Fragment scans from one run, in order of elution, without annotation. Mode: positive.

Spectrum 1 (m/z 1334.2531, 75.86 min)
(313.3117 11.9) / (348.4105 11.9) / (824.8546 17.9) / (929.0212 12.4) / (1098.1473 11.3) / (1274.4418 11.8) / (1288.5175 29.9) / (1315.7029 30.6) / (1316.8538 100.0) / (1317.5782 34.7)

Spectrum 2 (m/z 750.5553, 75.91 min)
(364.3071 65.6) / (365.2094 32.0) / (366.3067 19.8) / (386.4280 11.2) / (387.4001 16.5) / (390.3240 100.0) / (609.6881 94.4) / (692.7170 10.4) / (732.5729 57.9) / (733.5555 20.9)

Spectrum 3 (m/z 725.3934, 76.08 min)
(333.3018 38.8) / (339.8834 29.1) / (351.3393 100.0) / (361.3029 16.4) / (362.3090 17.1) / (364.1987 68.8) / (365.3299 49.7) / (627.5994 78.7) / (707.5487 49.2) / (708.3802 83.1)

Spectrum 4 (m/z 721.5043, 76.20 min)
(184.0939 35.8) / (580.6082 73.8) / (606.7703 26.4) / (661.6151 57.5) / (662.8792 26.3) / (676.7030 20.2) / (679.5533 20.1) / (685.6987 18.4) / (703.4172 86.6) / (704.5798 100.0)

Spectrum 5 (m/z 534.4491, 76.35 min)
(281.2095 10.0) / (446.2911 11.2) / (474.3987 8.4) / (476.1115 14.2) / (492.5629 11.7) / (498.3399 8.6) / (499.3607 12.3) / (516.3736 74.6) / (517.3549 100.0) / (534.4512 60.5)

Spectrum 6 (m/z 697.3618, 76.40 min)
(305.1725 10.9) / (311.3259 23.7) / (312.2946 11.1) / (323.3325 100.0) / (340.0600 26.7) / (599.6024 86.3) / (638.7609 8.7) / (679.2458 43.1) / (680.3970 99.1) / (687.9836 9.7)

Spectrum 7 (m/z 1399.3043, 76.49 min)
(311.3458 6.2) / (435.3300 6.2) / (437.6744 7.8) / (1233.2472 8.7) / (1301.2346 10.3) / (1352.4221 9.7) / (1354.1431 6.3) / (1381.6721 9.2) / (1382.6882 14.6) / (1383.3705 100.0)

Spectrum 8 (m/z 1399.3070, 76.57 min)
(661.6068 39.5) / (761.8713 38.5) / (1147.0781 63.3) / (1152.5797 38.2) / (1265.2888 65.8) / (1312.5677 88.1) / (1332.8446 45.6) / (1366.8469 44.5) / (1381.4904 35.5) / (1382.7723 100.0)

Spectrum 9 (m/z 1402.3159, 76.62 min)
(888.1381 8.3) / (946.0356 10.1) / (949.8860 11.4) / (962.2417 10.3) / (1174.2218 12.0) / (1339.5088 13.9) / (1342.3606 17.5) / (1384.4022 23.9) / (1385.3806 97.9) / (1402.3359 100.0)

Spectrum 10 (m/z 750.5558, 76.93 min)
(361.2197 27.6) / (364.2484 47.0) / (365.2939 31.0) / (366.3499 15.1) / (386.2634 16.9) / (387.2250 17.9) / (390.2585 100.0) / (609.5486 95.9) / (732.6406 28.9) / (733.5143 18.0)

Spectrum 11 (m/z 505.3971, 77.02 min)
(361.3189 8.1) / (377.2940 8.7) / (445.5216 27.6) / (447.4070 16.3) / (469.2818 7.3) / (478.4082 11.6) / (487.4886 100.0) / (488.4655 28.6) / (489.2515 17.4) / (497.1227 10.4)

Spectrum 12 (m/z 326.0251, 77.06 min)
(153.0696 3.7) / (222.9932 2.6) / (223.9774 6.0) / (224.9782 49.1) / (233.0357 5.3) / (251.0458 2.3) / (266.0048 39.6) / (266.9889 100.0)

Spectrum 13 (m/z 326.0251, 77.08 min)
(238.2151 8.3) / (265.1911 7.6) / (266.0807 100.0) / (267.0592 35.8) / (268.2529 6.3) / (280.2802 9.4) / (281.1927 6.7) / (307.1634 11.7) / (308.2602 41.6) / (309.2916 14.2)

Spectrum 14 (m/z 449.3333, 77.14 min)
(141.1613 34.3) / (289.2739 20.4) / (290.1848 30.4) / (291.1733 19.1) / (389.2415 26.8) / (391.2388 19.7) / (413.3425 16.9) / (431.4214 100.0) / (432.4636 24.0) / (433.3330 17.4)

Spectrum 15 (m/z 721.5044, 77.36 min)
(184.1061 43.0) / (579.4187 26.7) / (580.5284 100.0) / (594.5446 27.4) / (606.8181 54.4) / (623.4898 26.7) / (661.4620 64.9) / (702.6638 52.8) / (703.7742 87.7) / (704.4763 70.0)

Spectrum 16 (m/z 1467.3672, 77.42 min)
(309.2195 6.7) / (367.4281 5.6) / (490.0736 6.2) / (1295.3336 6.2) / (1327.1660 5.5) / (1379.4175 5.8) / (1394.0463 5.5) / (1409.3931 6.0) / (1424.1978 5.8) / (1451.3184 100.0)

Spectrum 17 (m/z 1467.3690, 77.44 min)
(303.2745 27.5) / (487.4783 30.2) / (590.6228 35.9) / (641.5139 28.8) / (925.8140 33.8) / (1272.2443 28.2) / (1412.6760 27.8) / (1420.4445 34.5) / (1433.7572 32.4) / (1450.6637 100.0)

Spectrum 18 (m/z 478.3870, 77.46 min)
(125.0860 13.9) / (296.7875 12.3) / (418.3557 17.2) / (432.6997 33.9) / (433.3492 57.0) / (434.1722 12.3) / (443.3624 16.8) / (460.4043 91.8) / (461.3567 85.8) / (478.3922 100.0)

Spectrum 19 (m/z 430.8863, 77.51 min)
(208.8782 11.0) / (210.9946 5.6) / (311.2755 3.4) / (318.9075 50.5) / (320.8776 100.0) / (343.0615 2.2) / (413.2524 2.9)

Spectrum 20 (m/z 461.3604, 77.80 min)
(141.1399 28.6) / (155.0970 23.8) / (269.2083 17.6) / (289.1695 45.8) / (303.2211 64.3) / (401.3555 39.5) / (405.3105 33.9) / (443.4170 97.6) / (444.3678 23.9) / (461.3579 100.0)

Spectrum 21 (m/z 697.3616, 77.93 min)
(305.3022 9.9) / (311.3320 39.6) / (312.3355 9.5) / (323.3075 46.2) / (339.9709 24.0) / (577.6404 25.6) / (599.5632 100.0) / (637.2672 9.0) / (661.2920 9.3) / (680.2295 97.9)

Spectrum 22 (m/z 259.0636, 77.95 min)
(175.1886 12.6) / (185.1271 15.6) / (198.1800 13.6) / (199.0858 23.0) / (213.1164 50.6) / (217.0927 19.3) / (231.1935 25.5) / (240.2972 19.4) / (241.1823 100.0) / (242.1856 24.5)

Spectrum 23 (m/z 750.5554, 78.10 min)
(361.3337 22.1) / (364.1957 47.9) / (365.2095 48.0) / (386.3232 15.4) / (387.3253 18.1) / (390.2766 100.0) / (609.6829 91.8) / (707.6193 20.9) / (731.9373 27.5) / (732.6377 33.1)

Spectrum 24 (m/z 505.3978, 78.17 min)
(417.3501 17.9) / (420.1670 10.2) / (421.1606 11.3) / (431.2394 11.3) / (445.3381 38.1) / (449.3573 10.7) / (463.3459 12.8) / (478.2732 10.4) / (487.5090 100.0) / (488.3998 47.7)

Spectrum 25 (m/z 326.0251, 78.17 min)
(153.0693 3.5) / (222.9925 2.5) / (223.9775 7.9) / (224.9781 70.0) / (233.0356 5.5) / (251.0454 2.3) / (266.0048 38.3) / (266.9888 100.0)

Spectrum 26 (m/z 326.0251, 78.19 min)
(233.2776 8.3) / (265.0411 9.6) / (266.0156 100.0) / (267.0392 58.7) / (284.1388 19.8) / (289.1928 10.9) / (290.3059 10.5) / (307.2534 25.6) / (308.2399 45.8) / (309.2218 16.0)

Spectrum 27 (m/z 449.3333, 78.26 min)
(97.1011 69.3) / (110.1220 67.2) / (149.0238 96.5) / (150.0269 100.0) / (200.2206 70.0) / (207.9682 88.1) / (241.2300 78.8) / (325.8598 71.7) / (385.8247 83.8) / (429.2909 73.5)

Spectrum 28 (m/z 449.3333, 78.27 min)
(141.1394 14.1) / (289.1136 8.9) / (290.2254 12.3) / (291.1750 19.6) / (309.2106 16.0) / (361.3007 16.2) / (389.3603 10.0) / (413.3442 15.7) / (431.4389 100.0) / (432.4875 15.8)

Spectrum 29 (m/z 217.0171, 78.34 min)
(111.0944 14.7) / (133.0901 10.6) / (155.0348 41.8) / (157.0738 100.0) / (157.9396 37.1) / (161.0626 27.3) / (172.1493 16.8) / (173.0697 75.4) / (181.1898 28.5) / (199.1248 78.1)

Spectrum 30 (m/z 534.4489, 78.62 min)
(449.3340 12.6) / (474.2494 28.0) / (475.1210 14.9) / (476.3328 22.5) / (489.4176 12.0) / (498.5367 12.6) / (499.4828 23.1) / (516.4876 100.0) / (517.3838 45.1) / (525.5652 18.9)

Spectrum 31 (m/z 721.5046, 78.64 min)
(184.0195 27.9) / (578.6699 34.7) / (580.5009 100.0) / (601.8307 33.9) / (606.6717 56.3) / (623.7020 40.2) / (661.3923 64.0) / (685.5258 48.2) / (702.8508 31.0) / (703.5699 64.5)

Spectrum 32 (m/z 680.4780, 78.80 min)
(583.3867 12.5) / (608.6110 11.9) / (620.5918 17.8) / (624.4149 66.5) / (644.0323 14.9) / (645.4622 14.6) / (648.6732 12.9) / (651.0079 10.9) / (662.4446 100.0) / (663.5634 63.0)

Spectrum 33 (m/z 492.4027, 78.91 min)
(407.1445 2.5) / (432.4129 3.5) / (434.3395 2.5) / (447.3621 100.0) / (448.3764 4.1) / (474.4049 11.9) / (475.2362 8.7) / (492.4001 16.3)

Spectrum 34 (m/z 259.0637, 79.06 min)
(121.1124 11.4) / (175.2023 12.2) / (185.0732 14.7) / (199.1890 17.2) / (213.2453 56.5) / (215.1611 25.3) / (216.9637 67.5) / (231.1603 18.3) / (241.1694 100.0) / (242.1463 29.0)

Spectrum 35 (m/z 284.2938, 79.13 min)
(150.1301 2.3) / (163.1177 2.0) / (224.1830 3.5) / (247.3126 3.3) / (248.2376 28.7) / (249.2625 8.0) / (265.3172 2.9) / (266.2478 59.4) / (267.2480 19.3) / (284.2903 100.0)

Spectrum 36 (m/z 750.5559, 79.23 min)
(361.3100 26.2) / (364.3269 55.8) / (365.2557 39.0) / (366.3013 24.7) / (386.2639 14.5) / (387.2289 21.9) / (390.3216 100.0) / (609.5535 88.1) / (707.4572 30.3) / (732.5624 62.2)

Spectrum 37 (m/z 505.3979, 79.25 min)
(417.2916 23.3) / (421.3513 11.1) / (443.5049 17.2) / (445.1161 42.8) / (446.7351 13.2) / (447.4688 32.3) / (469.3389 12.4) / (473.4422 13.3) / (487.4283 100.0) / (488.4647 46.9)

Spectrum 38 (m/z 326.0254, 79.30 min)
(153.0693 4.9) / (222.9928 2.9) / (223.9773 10.9) / (224.9781 90.6) / (233.0357 7.9) / (251.0460 3.4) / (266.0049 35.6) / (266.9888 100.0)

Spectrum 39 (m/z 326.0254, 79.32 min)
(222.1583 6.9) / (251.2066 8.0) / (252.2212 4.4) / (266.0818 100.0) / (267.1403 49.5) / (284.1805 6.4) / (291.2263 5.3) / (307.2471 9.7) / (308.3167 46.9) / (309.1965 22.0)

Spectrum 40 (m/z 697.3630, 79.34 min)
(305.3074 6.8) / (311.3156 19.2) / (323.2808 33.7) / (577.5701 15.0) / (599.4529 100.0) / (609.4265 6.6) / (637.0288 7.4) / (678.6961 8.2) / (679.4311 19.7) / (680.4398 36.8)

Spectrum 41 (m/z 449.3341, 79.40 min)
(141.1084 14.6) / (142.1058 14.2) / (289.1497 10.8) / (290.2454 20.7) / (291.2362 11.4) / (389.1861 42.9) / (391.2995 17.8) / (393.4132 9.5) / (431.3542 100.0) / (432.3426 22.6)

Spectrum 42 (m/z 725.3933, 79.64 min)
(333.3893 8.7) / (351.4174 27.7) / (364.3102 9.7) / (365.2944 10.6) / (605.6339 16.8) / (627.5569 100.0) / (681.2766 13.7) / (706.6367 8.5) / (707.5863 17.4) / (708.4535 13.2)

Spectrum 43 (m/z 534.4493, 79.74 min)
(449.1632 15.4) / (452.2538 22.7) / (459.5132 14.1) / (476.1602 16.5) / (489.3980 20.0) / (491.1620 14.1) / (499.3726 31.1) / (516.3914 100.0) / (517.3549 96.6) / (525.5570 20.8)

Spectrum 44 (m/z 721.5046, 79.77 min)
(184.0379 28.6) / (580.5022 79.3) / (606.6965 36.2) / (623.6276 68.6) / (640.3274 20.4) / (661.3934 49.7) / (662.9874 24.9) / (676.2467 16.9) / (703.4944 100.0) / (704.5762 25.2)

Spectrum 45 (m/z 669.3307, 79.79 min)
(283.3307 25.4) / (295.2648 69.7) / (311.2138 42.2) / (312.3361 23.0) / (340.1064 24.9) / (609.2724 24.8) / (610.8783 43.4) / (650.6795 16.7) / (651.5433 54.4) / (652.3756 100.0)

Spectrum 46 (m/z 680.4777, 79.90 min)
(325.2862 9.7) / (506.4370 6.6) / (568.2879 6.6) / (606.2362 10.3) / (620.2429 18.5) / (623.9872 16.8) / (624.6140 36.4) / (653.3370 9.4) / (662.4127 100.0) / (663.5218 43.8)

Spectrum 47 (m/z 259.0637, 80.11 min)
(134.9403 24.3) / (175.1180 39.9) / (185.1774 19.7) / (199.2148 32.4) / (213.2140 62.8) / (214.0974 34.6) / (217.1837 44.0) / (240.2680 36.1) / (241.2068 100.0) / (242.2643 43.6)

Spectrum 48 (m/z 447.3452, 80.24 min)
(141.0852 57.5) / (148.9755 6.3) / (289.0761 100.0) / (307.1558 27.7) / (389.0056 2.6) / (429.3826 10.5) / (430.3585 2.3)

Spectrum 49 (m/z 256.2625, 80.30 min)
(153.8057 4.4) / (168.1375 4.2) / (169.1962 6.1) / (192.1617 4.3) / (196.1342 8.9) / (197.1477 4.6) / (221.0826 5.5) / (238.2024 33.3) / (239.1258 18.6) / (256.2627 100.0)

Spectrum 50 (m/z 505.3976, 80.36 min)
(335.2201 8.3) / (391.3322 6.7) / (401.3702 7.1) / (417.2977 10.3) / (431.3378 7.2) / (445.3112 24.1) / (447.3162 17.5) / (487.4402 77.1) / (488.3713 20.6) / (505.3933 100.0)

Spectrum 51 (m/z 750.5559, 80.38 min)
(361.3333 14.7) / (364.2674 25.9) / (365.3001 30.1) / (366.2823 15.5) / (387.2405 15.0) / (390.2303 100.0) / (609.5907 51.2) / (652.6768 18.1) / (707.5963 33.3) / (732.3293 28.7)

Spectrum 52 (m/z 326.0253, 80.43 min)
(153.0694 4.2) / (222.9924 3.3) / (223.9771 10.3) / (224.9780 89.1) / (233.0354 7.4) / (251.0459 4.5) / (266.0048 34.3) / (266.9887 100.0)

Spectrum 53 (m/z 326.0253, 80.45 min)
(152.0880 5.5) / (197.0271 4.5) / (233.1621 8.6) / (234.2122 5.0) / (252.2085 5.1) / (265.8928 100.0) / (266.9444 62.8) / (307.2243 23.9) / (308.1956 30.6) / (309.1786 12.7)

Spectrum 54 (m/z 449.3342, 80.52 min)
(141.1481 24.8) / (179.0014 17.5) / (290.2302 20.2) / (291.2697 39.2) / (309.1797 15.8) / (361.2709 26.5) / (389.2738 30.6) / (391.3767 17.8) / (431.4477 100.0) / (432.2945 30.9)

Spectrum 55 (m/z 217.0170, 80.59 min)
(155.1491 79.4) / (157.1239 51.7) / (163.0667 14.6) / (171.0994 17.1) / (173.0582 100.0) / (175.0847 29.1) / (181.0192 18.3) / (189.1115 16.0) / (199.1517 67.7) / (200.1147 26.6)

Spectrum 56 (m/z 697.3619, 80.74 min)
(311.3137 22.8) / (312.2455 4.5) / (323.2416 24.5) / (340.0010 7.7) / (441.1201 4.7) / (577.6187 11.1) / (599.5419 100.0) / (637.3887 13.6) / (679.1168 18.4) / (680.3434 30.1)

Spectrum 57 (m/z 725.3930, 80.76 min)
(351.2485 27.7) / (364.1686 16.6) / (365.2352 10.0) / (605.7127 10.3) / (627.5099 100.0) / (681.5286 20.3) / (682.4668 12.9) / (706.5714 14.5) / (707.4849 16.1) / (708.4817 15.0)

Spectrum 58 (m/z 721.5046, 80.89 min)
(580.5806 44.6) / (589.3967 24.5) / (606.7363 22.5) / (614.9592 30.0) / (623.4835 38.8) / (647.6848 26.3) / (661.3621 100.0) / (699.1813 29.9) / (703.2035 50.0) / (704.1581 58.1)

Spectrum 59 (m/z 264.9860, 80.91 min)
(111.1243 3.7) / (121.1374 4.6) / (137.0851 8.3) / (149.1283 6.6) / (151.0962 10.0) / (177.2006 5.1) / (207.1389 8.6) / (209.1266 3.6) / (246.1280 13.0) / (247.1979 100.0)

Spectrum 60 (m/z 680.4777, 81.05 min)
(423.4400 10.7) / (547.4321 12.5) / (595.3199 15.7) / (619.7267 9.8) / (621.9674 19.1) / (622.6739 11.5) / (624.4335 50.6) / (636.4304 9.7) / (662.4352 100.0) / (663.5554 41.6)

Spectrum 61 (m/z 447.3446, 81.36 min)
(99.0956 8.2) / (140.9855 64.1) / (148.9303 4.5) / (287.2247 2.5) / (289.0552 100.0) / (307.1230 33.5) / (387.3018 2.3) / (389.3829 2.7) / (429.4033 5.9) / (430.1938 2.4)

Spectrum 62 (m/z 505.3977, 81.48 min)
(417.1496 9.7) / (423.0055 11.8) / (429.3488 11.8) / (445.4004 26.0) / (447.2466 23.9) / (463.0970 10.1) / (487.3526 65.3) / (488.3285 29.6) / (496.8072 16.6) / (505.3918 100.0)

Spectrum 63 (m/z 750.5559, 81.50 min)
(361.3359 27.6) / (364.2852 57.6) / (365.3525 42.6) / (387.3424 19.7) / (390.3577 83.7) / (609.6646 100.0) / (707.4445 29.2) / (732.6130 49.9) / (733.6300 22.4) / (750.5574 49.2)

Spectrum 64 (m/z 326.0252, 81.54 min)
(153.0694 5.3) / (222.9934 3.1) / (223.9775 10.7) / (224.9781 87.3) / (233.0356 7.5) / (251.0464 4.1) / (266.0048 37.0) / (266.9888 100.0)

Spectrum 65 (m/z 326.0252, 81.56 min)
(211.1658 4.3) / (238.2658 5.4) / (248.2414 4.0) / (265.9774 100.0) / (267.0941 40.5) / (268.1528 4.2) / (269.1259 3.8) / (290.2265 10.6) / (308.1636 29.1) / (309.2431 4.1)

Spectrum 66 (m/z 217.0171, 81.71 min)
(111.1366 9.1) / (114.9172 9.0) / (129.0277 8.1) / (135.0763 6.4) / (155.0035 100.0) / (157.1066 49.0) / (161.0786 6.9) / (173.0960 35.6) / (198.0675 6.5) / (199.1195 98.9)

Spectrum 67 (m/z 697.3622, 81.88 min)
(311.2560 20.8) / (312.2531 4.6) / (323.3012 20.9) / (577.5630 24.6) / (599.5353 100.0) / (612.2637 4.7) / (637.6569 5.4) / (678.7404 5.7) / (679.7172 16.1) / (680.4791 18.4)

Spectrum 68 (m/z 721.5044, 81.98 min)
(184.0175 11.8) / (369.2404 8.2) / (519.3583 10.7) / (533.4923 10.0) / (538.4629 7.3) / (623.5826 23.1) / (661.6517 28.0) / (703.1846 26.7) / (704.3287 14.7) / (721.5016 100.0)

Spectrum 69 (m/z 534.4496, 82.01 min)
(377.2199 14.7) / (449.1336 15.4) / (450.3256 13.6) / (452.4430 19.7) / (472.9592 14.3) / (474.5210 32.9) / (490.4168 15.6) / (499.4415 18.2) / (516.4561 100.0) / (517.3280 66.1)

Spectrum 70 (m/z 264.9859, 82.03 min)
(135.1560 6.0) / (149.1319 13.1) / (151.1991 5.3) / (167.1450 4.6) / (177.1380 6.9) / (191.2441 7.0) / (207.1851 6.4) / (229.2343 3.7) / (246.2058 14.6) / (247.2243 100.0)

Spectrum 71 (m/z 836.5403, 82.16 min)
(508.4338 12.4) / (552.2631 35.9) / (651.6317 100.0) / (695.5846 17.3) / (738.7544 9.0) / (748.7511 9.6) / (749.5367 26.6) / (777.6990 21.2) / (793.7224 12.9) / (818.5142 16.3)

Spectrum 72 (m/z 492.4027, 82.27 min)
(238.2400 2.7) / (325.2962 2.3) / (406.9126 2.9) / (429.2494 2.7) / (432.0971 9.8) / (447.2763 100.0) / (473.8730 6.5) / (474.5091 19.6) / (475.3941 9.3) / (483.3276 2.6)

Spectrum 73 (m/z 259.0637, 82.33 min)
(90.0625 29.7) / (156.9860 14.9) / (175.0149 14.9) / (199.0167 52.2) / (213.1571 43.7) / (215.1361 22.6) / (217.0347 45.4) / (231.0855 40.4) / (241.1396 100.0) / (242.1362 19.8)

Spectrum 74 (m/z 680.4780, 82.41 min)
(485.1606 8.1) / (592.5384 13.1) / (594.8630 13.4) / (595.5126 14.5) / (621.1351 8.6) / (622.4781 13.5) / (624.4429 72.1) / (645.6599 14.8) / (662.5161 100.0) / (663.5819 61.8)

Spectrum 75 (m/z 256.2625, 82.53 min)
(136.9817 8.7) / (182.0660 15.9) / (196.0492 22.7) / (198.1097 7.0) / (214.0769 14.6) / (220.1822 13.3) / (221.2086 8.3) / (228.1507 9.5) / (238.1357 100.0) / (239.1313 44.9)

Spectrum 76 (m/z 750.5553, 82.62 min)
(361.2773 44.6) / (364.2769 39.6) / (365.3062 56.0) / (387.3261 24.7) / (390.2508 100.0) / (609.6044 68.0) / (652.6716 27.1) / (707.6140 30.0) / (731.7550 24.9) / (732.6488 71.6)

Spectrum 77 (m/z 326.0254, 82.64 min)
(223.9771 6.0) / (224.9781 38.7) / (266.0049 38.8) / (266.9888 100.0)

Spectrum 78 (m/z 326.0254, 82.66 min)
(191.1470 5.3) / (193.1028 4.6) / (265.9570 100.0) / (266.9953 31.5) / (280.1898 4.4) / (283.2315 5.1) / (290.3395 6.5) / (307.2423 17.2) / (308.2241 25.8) / (309.2378 9.5)

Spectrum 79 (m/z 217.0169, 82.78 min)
(115.0437 20.0) / (117.0130 22.4) / (154.9132 91.9) / (157.0977 83.2) / (161.0943 24.7) / (171.0452 11.8) / (173.1965 28.0) / (189.1443 20.9) / (199.0588 100.0) / (200.0040 14.1)

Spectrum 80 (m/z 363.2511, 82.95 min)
(99.1054 32.9) / (149.0647 29.6) / (195.1315 7.2) / (247.0575 100.0) / (265.0844 24.6) / (275.2083 6.2) / (303.0573 15.5) / (305.1820 7.4) / (345.2847 41.2) / (346.3024 9.0)

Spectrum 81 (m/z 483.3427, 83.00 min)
(226.9670 13.1) / (295.1078 15.1) / (343.2184 13.8) / (351.1569 13.5) / (409.2747 13.8) / (422.4213 13.3) / (423.3074 61.9) / (447.2535 13.8) / (465.2123 75.6) / (466.3873 100.0)

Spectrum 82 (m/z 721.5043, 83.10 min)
(551.4409 33.9) / (578.4779 40.5) / (580.5651 58.9) / (623.5607 90.5) / (636.2305 38.4) / (647.5546 36.2) / (660.8826 33.3) / (661.6633 42.9) / (703.1393 100.0) / (703.8282 80.9)

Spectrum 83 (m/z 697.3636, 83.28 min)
(311.2442 32.5) / (323.2911 26.5) / (340.0193 6.4) / (577.5605 19.3) / (599.4456 100.0) / (637.6169 7.0) / (639.4191 5.5) / (678.7702 10.4) / (679.6239 14.9) / (680.3235 14.5)

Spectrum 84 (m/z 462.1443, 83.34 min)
(177.9455 15.0) / (330.0310 6.6) / (399.2814 6.8) / (401.2712 6.3) / (402.2668 23.2) / (404.3110 9.7) / (415.3946 7.9) / (443.3623 20.4) / (444.3160 30.5) / (445.2083 100.0)

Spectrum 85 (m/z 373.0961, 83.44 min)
(104.9921 10.0) / (187.0961 14.3) / (228.9005 30.7) / (273.9749 70.8) / (285.0087 23.9) / (286.0093 16.9) / (287.0058 100.0) / (297.9745 14.6) / (315.0016 60.1) / (357.0660 68.3)

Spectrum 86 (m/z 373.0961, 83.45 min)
(163.9976 36.0) / (187.1269 90.4) / (227.1790 40.5) / (267.1508 23.7) / (283.3286 100.0) / (290.8354 55.4) / (314.0606 24.3) / (314.9764 55.7) / (355.1605 99.6) / (357.1405 48.1)

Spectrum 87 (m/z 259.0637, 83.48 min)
(135.0937 10.9) / (139.0021 12.7) / (157.1373 14.3) / (163.1402 20.7) / (199.0798 52.7) / (213.1852 49.0) / (217.0807 33.6) / (230.7373 18.9) / (241.1638 100.0) / (242.0068 15.3)

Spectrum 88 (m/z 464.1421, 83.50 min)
(171.1795 14.4) / (179.0912 6.9) / (180.0696 13.2) / (375.3078 12.0) / (379.2802 8.2) / (403.7101 18.5) / (404.3577 26.5) / (445.3423 27.1) / (446.3510 65.5) / (447.1106 100.0)

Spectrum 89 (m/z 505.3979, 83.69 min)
(375.4185 13.1) / (403.3876 17.7) / (420.0466 17.8) / (423.1386 20.1) / (431.3406 21.5) / (445.2940 49.2) / (447.2760 45.6) / (487.3758 100.0) / (488.3144 26.1) / (496.9294 15.1)

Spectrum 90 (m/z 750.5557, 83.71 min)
(361.4043 40.3) / (364.2461 57.9) / (365.2903 42.3) / (390.3133 100.0) / (609.6348 95.5) / (665.1377 27.6) / (705.5289 26.6) / (707.5922 46.9) / (732.5514 73.8) / (733.3828 24.9)

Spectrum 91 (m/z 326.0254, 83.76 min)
(153.0694 2.7) / (222.9928 3.0) / (223.9774 8.9) / (224.9781 68.2) / (233.0356 3.8) / (266.0048 37.0) / (266.9887 100.0)

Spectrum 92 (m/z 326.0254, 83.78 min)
(153.0575 4.5) / (203.1078 4.5) / (209.0743 5.5) / (265.9062 100.0) / (266.9873 43.5) / (269.0389 4.3) / (289.1740 4.9) / (307.1887 34.1) / (308.2512 24.3) / (309.1610 4.3)

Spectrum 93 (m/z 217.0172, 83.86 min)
(106.9040 2.5) / (111.0437 3.3) / (114.0908 1.9) / (129.0695 0.9) / (155.0696 11.2) / (157.0964 2.6) / (157.9345 2.6) / (173.0802 7.8) / (199.0966 1.2) / (217.0171 100.0)

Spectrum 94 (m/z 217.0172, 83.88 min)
(117.0483 2.9) / (154.1285 8.0) / (155.0766 31.1) / (157.1157 78.7) / (173.0095 17.4) / (175.9580 8.2) / (182.0016 4.9) / (189.1630 5.6) / (198.2068 4.6) / (199.0727 100.0)

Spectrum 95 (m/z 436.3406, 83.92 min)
(321.9001 22.6) / (322.9217 72.4) / (323.9082 97.6) / (324.9669 53.1) / (325.9071 36.4) / (376.1674 22.5) / (377.2130 20.1) / (391.2673 75.3) / (418.3788 100.0) / (419.2731 61.1)

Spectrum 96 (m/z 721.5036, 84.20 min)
(580.6404 48.0) / (623.6306 88.8) / (633.4601 47.0) / (635.9252 44.5) / (661.5168 96.9) / (662.6102 42.8) / (676.3140 40.9) / (702.9810 74.2) / (703.6935 100.0) / (709.8901 38.4)

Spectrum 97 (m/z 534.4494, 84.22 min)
(449.1807 24.8) / (452.1511 26.2) / (460.3938 17.3) / (474.1404 21.6) / (475.1017 22.5) / (476.3034 25.3) / (489.4067 15.4) / (499.4136 15.8) / (516.4556 80.6) / (517.3834 100.0)

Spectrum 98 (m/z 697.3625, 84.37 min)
(311.2695 13.6) / (323.3758 13.1) / (577.5913 10.8) / (599.5453 100.0) / (612.2382 6.1) / (615.3063 5.4) / (637.4178 6.0) / (678.7649 7.3) / (679.6721 14.2) / (680.4021 14.4)

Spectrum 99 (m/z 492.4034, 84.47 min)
(270.2160 12.4) / (407.0634 10.9) / (411.2289 5.3) / (432.4273 5.5) / (433.4049 5.9) / (446.4686 10.8) / (447.3419 100.0) / (474.3743 28.4) / (475.3198 12.2) / (492.3984 40.6)

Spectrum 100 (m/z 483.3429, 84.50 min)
(227.0857 15.3) / (329.2072 24.5) / (353.2806 19.1) / (398.0787 16.5) / (401.2892 18.5) / (409.2548 19.7) / (423.2381 23.2) / (425.1562 18.1) / (465.2681 100.0) / (466.3225 62.7)

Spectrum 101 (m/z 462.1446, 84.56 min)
(155.0471 5.8) / (178.0157 11.4) / (280.9113 6.5) / (401.9468 20.2) / (404.2463 15.1) / (419.1153 6.4) / (426.2331 9.0) / (443.6611 20.2) / (444.4012 32.9) / (445.2278 100.0)

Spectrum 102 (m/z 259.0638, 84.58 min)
(156.9668 25.7) / (177.1107 35.2) / (184.0552 12.2) / (197.1485 11.6) / (199.2150 18.5) / (203.1939 21.7) / (213.2318 21.8) / (217.1379 37.2) / (241.2420 100.0) / (242.2850 21.1)

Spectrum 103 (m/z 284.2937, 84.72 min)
(200.2097 1.2) / (225.1324 1.3) / (227.2225 1.2) / (228.2650 1.4) / (242.1037 1.1) / (248.1857 10.9) / (249.2492 6.4) / (266.2446 26.6) / (267.3340 14.7) / (284.2914 100.0)

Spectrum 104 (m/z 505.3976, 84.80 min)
(403.4341 10.2) / (417.2234 13.2) / (422.9618 13.0) / (445.3853 28.7) / (447.3105 16.5) / (469.2864 10.0) / (487.4230 74.3) / (488.4329 22.1) / (497.0471 20.1) / (505.3964 100.0)

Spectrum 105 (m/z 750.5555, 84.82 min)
(364.3234 29.3) / (365.2710 40.4) / (386.2774 15.0) / (390.3468 94.8) / (609.5662 100.0) / (652.6050 26.6) / (689.5492 22.6) / (706.8018 23.1) / (707.5614 54.9) / (732.7603 57.5)

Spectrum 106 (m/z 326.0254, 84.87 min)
(153.0694 2.9) / (222.9924 2.4) / (223.9773 7.7) / (224.9781 70.0) / (233.0351 4.5) / (251.0464 2.2) / (266.0048 37.4) / (266.9887 100.0)

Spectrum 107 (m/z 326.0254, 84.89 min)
(209.0297 5.2) / (264.9469 7.6) / (265.9522 100.0) / (267.1342 47.1) / (268.0958 6.7) / (284.0848 11.2) / (298.1245 5.9) / (307.2612 17.7) / (308.2790 43.6) / (309.2919 25.7)

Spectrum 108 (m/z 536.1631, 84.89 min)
(149.0444 61.7) / (167.0550 12.5) / (221.0838 12.3) / (223.0628 11.3) / (281.0502 75.0) / (299.0607 100.0) / (341.0161 9.4) / (344.9749 24.5) / (359.0275 14.3) / (415.0349 46.5)

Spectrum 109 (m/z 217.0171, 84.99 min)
(115.0077 9.6) / (129.0363 11.3) / (143.0695 12.4) / (155.0691 34.6) / (157.0288 95.9) / (158.0349 9.4) / (171.1830 12.2) / (173.1301 19.3) / (175.1857 10.9) / (199.0691 100.0)

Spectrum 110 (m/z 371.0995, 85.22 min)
(111.0436 2.3) / (149.0448 3.6) / (195.0355 5.3) / (266.9984 10.0) / (268.9774 4.5) / (281.0493 3.6) / (285.0087 100.0) / (299.0609 6.0) / (339.0384 3.0) / (355.0686 52.7)

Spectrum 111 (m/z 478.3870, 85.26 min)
(330.2092 17.8) / (393.0135 32.0) / (397.3337 17.2) / (404.3096 23.4) / (418.1112 17.2) / (420.3317 21.8) / (433.3622 27.3) / (460.2896 100.0) / (461.3298 67.8) / (469.2935 21.0)

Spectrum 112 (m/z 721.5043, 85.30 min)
(475.4775 22.5) / (580.8704 35.9) / (605.7509 22.6) / (606.5572 34.3) / (623.5787 66.5) / (636.2062 24.9) / (661.3881 93.5) / (663.6342 37.3) / (703.4375 100.0) / (704.6298 75.5)

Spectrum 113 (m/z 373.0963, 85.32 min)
(104.9922 13.0) / (187.0958 16.2) / (228.9005 40.7) / (273.9753 100.0) / (285.0088 23.5) / (286.0090 12.4) / (287.0059 91.0) / (297.9756 22.4) / (315.0019 83.7) / (357.0664 66.5)

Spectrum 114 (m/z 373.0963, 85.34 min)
(168.9709 34.0) / (187.0206 58.7) / (233.0563 38.1) / (283.3161 38.9) / (290.1230 24.6) / (291.0286 35.7) / (315.0213 100.0) / (355.2481 24.5) / (356.1867 27.7) / (357.2115 59.3)

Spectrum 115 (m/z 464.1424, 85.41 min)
(163.9505 7.3) / (171.1562 20.6) / (180.0453 7.0) / (378.8400 10.7) / (403.9711 9.2) / (404.8225 17.7) / (406.0654 7.8) / (445.4224 26.6) / (446.5265 73.0) / (447.1716 100.0)

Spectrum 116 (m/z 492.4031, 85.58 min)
(270.1791 7.1) / (361.9955 3.7) / (410.0078 4.7) / (432.2791 7.6) / (434.1679 3.3) / (435.3559 3.7) / (447.3783 100.0) / (450.3632 4.7) / (474.2542 16.9) / (475.3409 9.2)

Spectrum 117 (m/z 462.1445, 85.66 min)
(136.9636 5.7) / (155.0248 4.7) / (177.9749 14.0) / (377.2484 9.1) / (402.3491 4.3) / (403.3886 6.7) / (404.3797 6.9) / (443.4317 12.4) / (444.4496 21.4) / (445.1799 100.0)

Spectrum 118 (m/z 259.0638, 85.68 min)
(147.0675 23.7) / (157.1744 26.3) / (175.1078 27.8) / (185.0948 27.3) / (213.0823 27.9) / (215.0622 50.9) / (217.0219 37.3) / (240.2789 41.1) / (241.1542 73.6) / (242.0317 100.0)

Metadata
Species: Mus musculus
Mass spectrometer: LTQ Orbitrap Velos
Study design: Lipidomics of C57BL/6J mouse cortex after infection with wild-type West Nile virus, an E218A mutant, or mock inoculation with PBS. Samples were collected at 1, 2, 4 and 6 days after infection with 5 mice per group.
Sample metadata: material: brain cortex; method: LC-MS/MS lipidomics, positive mode, C18 150 mm; time: 1 days; treatment: West Nile virus E218A mutant; extract: MPLEx chloroform/methanol, lipid phase; strain: C57BL/6J
Project: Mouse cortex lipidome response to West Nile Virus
